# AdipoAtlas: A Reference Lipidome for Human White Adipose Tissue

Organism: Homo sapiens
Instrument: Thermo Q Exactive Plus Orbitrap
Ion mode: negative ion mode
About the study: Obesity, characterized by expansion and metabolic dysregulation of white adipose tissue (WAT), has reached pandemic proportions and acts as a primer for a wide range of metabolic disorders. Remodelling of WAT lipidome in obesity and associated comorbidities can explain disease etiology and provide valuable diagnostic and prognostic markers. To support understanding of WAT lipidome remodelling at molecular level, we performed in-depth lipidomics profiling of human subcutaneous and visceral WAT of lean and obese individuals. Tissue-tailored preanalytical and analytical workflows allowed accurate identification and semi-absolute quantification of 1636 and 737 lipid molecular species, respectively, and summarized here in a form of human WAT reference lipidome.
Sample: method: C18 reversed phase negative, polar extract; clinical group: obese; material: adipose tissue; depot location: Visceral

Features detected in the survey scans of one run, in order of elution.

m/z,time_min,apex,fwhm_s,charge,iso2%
500.853,13.74,3.9e4,66,-,-
530.867,13.75,9.3e4,100,-,-
634.821,13.75,3.9e4,41,-,-
121.944,13.76,4.1e4,57,-,-
512.878,13.78,5.3e4,73,-,-
705.519,13.78,3.8e4,17,-,-
332.922,13.79,9.1e4,113,-,-
364.938,13.79,6.5e4,95,-,-
621.437,13.80,1.3e5,11,1,-
234.761,13.82,1.1e5,78,-,-
370.886,13.82,7.7e4,79,-,-
240.929,13.83,1.3e5,91,-,-
500.375,13.84,5.2e4,8,1,-
308.916,13.86,1.4e5,114,-,-
284.924,13.86,5.1e4,86,-,-
446.906,13.87,6.4e5,163,-,-
572.851,13.87,1.1e5,95,-,-
265.951,13.87,6.7e4,79,-,-
364.877,13.87,5.2e4,57,-,-
384.875,13.88,8.9e4,108,1,-
363.941,13.88,5.5e4,90,-,-
462.880,13.89,7.3e4,115,-,-
520.849,13.91,7.3e4,100,-,-
401.925,13.92,6.6e4,77,-,-
129.976,13.94,3.4e5,154,-,-
238.932,13.94,3.7e5,160,1,-
216.937,13.94,7.8e4,27,-,-
444.891,13.94,6.8e4,99,-,-
469.913,13.94,5.0e4,79,-,-
448.850,13.94,4.4e4,54,-,-
404.882,13.94,4.3e4,62,-,-
249.964,13.96,9.1e4,116,-,-
180.973,14.00,6.9e5,255,-,-
514.893,14.00,5.2e5,110,-,-
298.887,14.00,5.8e4,65,-,-
442.894,14.01,2.0e5,107,-,-
452.317,14.01,5.0e4,9,1,-
780.826,14.01,4.3e4,90,-,-
438.874,14.02,5.5e4,99,-,-
306.919,14.03,4.1e5,114,-,-
170.833,14.03,5.1e4,54,-,-
594.854,14.05,4.8e4,74,-,-
436.877,14.06,1.5e5,107,-,-
234.912,14.06,5.3e4,86,-,-
317.951,14.07,9.5e4,225,-,-
189.008,14.07,5.6e4,34,-,-
580.866,14.07,3.7e4,68,-,-
296.890,14.07,8.6e4,76,-,-
400.909,14.07,8.3e4,112,-,-
295.954,14.08,4.7e4,93,-,-
264.934,14.09,5.0e4,102,-,-
537.900,14.10,4.0e4,74,-,-
578.869,14.11,1.1e5,79,-,-
333.938,14.11,1.1e5,102,-,-
451.292,14.11,1.0e5,32,-,-
379.922,14.11,8.4e4,146,-,-
492.899,14.11,7.2e4,106,-,-
498.847,14.11,4.0e4,61,-,-
672.859,14.11,3.9e4,69,-,-
360.974,14.11,3.8e4,81,-,-
588.898,14.12,2.6e5,96,-,-
396.891,14.12,5.8e4,96,-,-
769.502,14.12,5.3e4,16,1,-
384.935,14.15,8.1e5,190,-,-
452.923,14.15,6.3e5,115,1,-
520.910,14.15,4.1e5,107,-,-
374.906,14.15,2.5e5,109,-,-
500.287,14.15,7.8e4,8,-,-
447.909,14.15,5.8e4,97,-,-
536.884,14.16,9.3e4,99,-,-
646.856,14.17,6.5e4,71,-,-
170.944,14.19,9.2e4,110,-,-
628.873,14.20,4.5e4,87,-,-
354.909,14.20,4.4e4,60,-,-
310.931,14.20,9.2e5,230,-,-
158.978,14.20,7.1e5,38,-,-
515.897,14.20,5.4e4,106,-,-
362.941,14.21,4.4e5,192,-,-
424.911,14.21,9.0e4,146,-,-
243.947,14.21,7.4e4,191,-,-
167.837,14.21,4.4e4,53,-,-
574.848,14.21,3.8e4,63,-,-
432.865,14.22,4.0e4,71,-,-
134.875,14.26,4.2e4,58,-,-
312.875,14.26,5.2e4,84,-,-
104.954,14.30,1.7e5,282,-,-
322.904,14.32,2.0e5,150,-,-
526.423,14.34,4.5e4,10,-,-
714.844,14.34,3.9e4,68,-,-
583.884,14.35,4.3e4,76,-,-
625.364,14.36,4.2e4,12,-,-
724.872,14.37,7.8e4,71,-,-
854.830,14.37,4.6e4,26,-,-
792.860,14.39,3.7e4,71,-,-
543.438,14.40,7.9e5,12,-,-
582.881,14.40,3.5e5,105,-,-
480.442,14.40,2.0e5,9,1,-
640.425,14.40,1.3e5,12,-,-
594.435,14.40,1.3e5,12,1,-
718.855,14.40,1.1e5,89,1,-
468.896,14.40,1.1e5,102,-,-
560.886,14.40,6.7e4,98,-,-
596.411,14.40,6.1e4,11,-,-
545.444,14.40,4.6e4,14,-,-
656.825,14.40,4.6e4,78,-,-
380.863,14.40,4.4e4,73,-,-
419.353,14.40,4.1e4,12,-,-
651.871,14.40,3.7e4,9,-,-
552.444,14.41,1.7e5,11,1,-
656.885,14.41,1.3e5,72,1,-
526.866,14.41,7.5e4,96,-,-
551.448,14.41,4.5e4,11,-,-
311.934,14.42,6.2e4,119,-,-
216.937,14.42,5.2e4,2,-,-
650.868,14.43,1.9e5,96,-,-
641.428,14.43,5.1e4,11,-,-
544.441,14.44,3.1e5,11,-,-
529.457,14.44,1.1e5,9,-,-
712.838,14.44,7.8e4,95,-,-
786.843,14.44,6.6e4,87,-,-
498.916,14.45,9.2e4,101,1,-
634.890,14.45,4.5e4,71,-,-
172.958,14.54,7.3e4,8,-,-
848.545,14.54,3.7e4,25,-,-
542.435,14.56,4.5e4,8,-,-
1207.766,14.57,7.7e4,7,1,-
552.463,14.58,2.0e5,9,1,7
789.528,14.58,3.7e4,15,-,-
505.372,14.59,5.3e4,10,1,-
216.937,14.59,5.1e4,14,-,-
787.522,14.60,3.4e5,15,1,-
819.518,14.60,6.8e4,8,1,-
693.471,14.60,6.1e4,17,1,-
659.510,14.60,5.3e4,11,1,-
924.500,14.60,4.3e4,15,-,-
777.493,14.60,3.8e4,12,-,-
991.484,14.61,5.3e4,13,-,-
855.509,14.65,1.7e5,16,1,14
923.497,14.65,8.7e4,17,-,-
709.506,14.65,4.5e4,15,-,-
216.937,14.76,4.6e4,2,-,-
746.507,14.81,6.2e4,15,-,-
685.526,14.81,4.7e4,15,1,-
134.866,14.82,4.2e5,5,-,-
722.498,14.83,7.0e4,17,-,-
875.508,14.83,3.9e4,16,-,-
745.503,14.84,1.4e5,15,-,-
653.515,14.87,8.4e4,9,1,-
813.537,14.88,3.6e5,18,1,12
881.525,14.88,1.9e5,16,1,-
949.512,14.88,9.9e4,17,1,-
795.518,14.88,8.5e4,12,-,-
1017.499,14.88,4.9e4,16,1,-
735.521,14.88,4.6e4,18,1,-
943.495,14.88,4.0e4,10,1,-
803.509,14.88,3.7e4,12,-,-
528.439,14.93,5.6e4,11,-,-
796.521,14.93,3.9e4,8,-,-
748.513,15.01,2.0e5,17,1,15
553.463,15.01,8.6e4,11,-,-
545.453,15.02,8.7e5,13,1,6
554.459,15.02,3.8e5,10,1,6
482.457,15.02,2.5e5,10,1,7
596.451,15.02,2.2e5,13,1,9
798.529,15.02,1.0e5,13,1,-
598.427,15.02,7.6e4,7,1,-
132.118,15.02,4.7e4,9,-,-
816.500,15.02,4.3e4,11,-,-
627.380,15.02,4.0e4,13,1,-
617.351,15.02,3.7e4,11,1,-
642.441,15.03,1.6e5,11,1,-
155.874,15.09,6.0e4,101,-,-
171.102,15.10,4.7e4,108,-,-
316.948,15.13,1.1e6,6,-,-
134.866,15.14,4.9e5,3,-,-
771.518,15.14,3.3e5,12,1,14
857.518,15.14,2.1e5,9,1,-
874.560,15.14,1.1e5,14,1,17
839.505,15.14,5.2e4,10,-,-
572.489,15.15,1.0e5,18,1,-
216.937,15.16,4.4e4,11,-,-
505.370,15.19,3.9e4,9,1,-
540.463,15.20,4.8e4,10,1,-
885.540,15.20,3.8e4,11,-,-
883.534,15.21,1.9e5,11,-,-
577.332,15.22,4.6e4,11,1,-
884.537,15.23,1.1e5,11,-,-
160.976,15.27,1.1e5,56,-,-
721.550,15.27,7.1e4,12,1,-
263.877,15.27,6.1e4,123,-,-
842.516,15.28,8.3e4,23,1,-
102.902,15.29,1.1e5,368,-,-
774.529,15.29,4.4e5,24,1,12
910.504,15.31,4.4e4,20,-,-
216.937,15.35,5.3e4,24,-,-
859.534,15.39,4.4e4,11,1,-
528.406,15.40,6.1e4,12,-,-
707.487,15.42,6.9e4,14,1,-
598.505,15.42,4.0e4,12,1,-
135.011,15.44,4.9e4,59,-,-
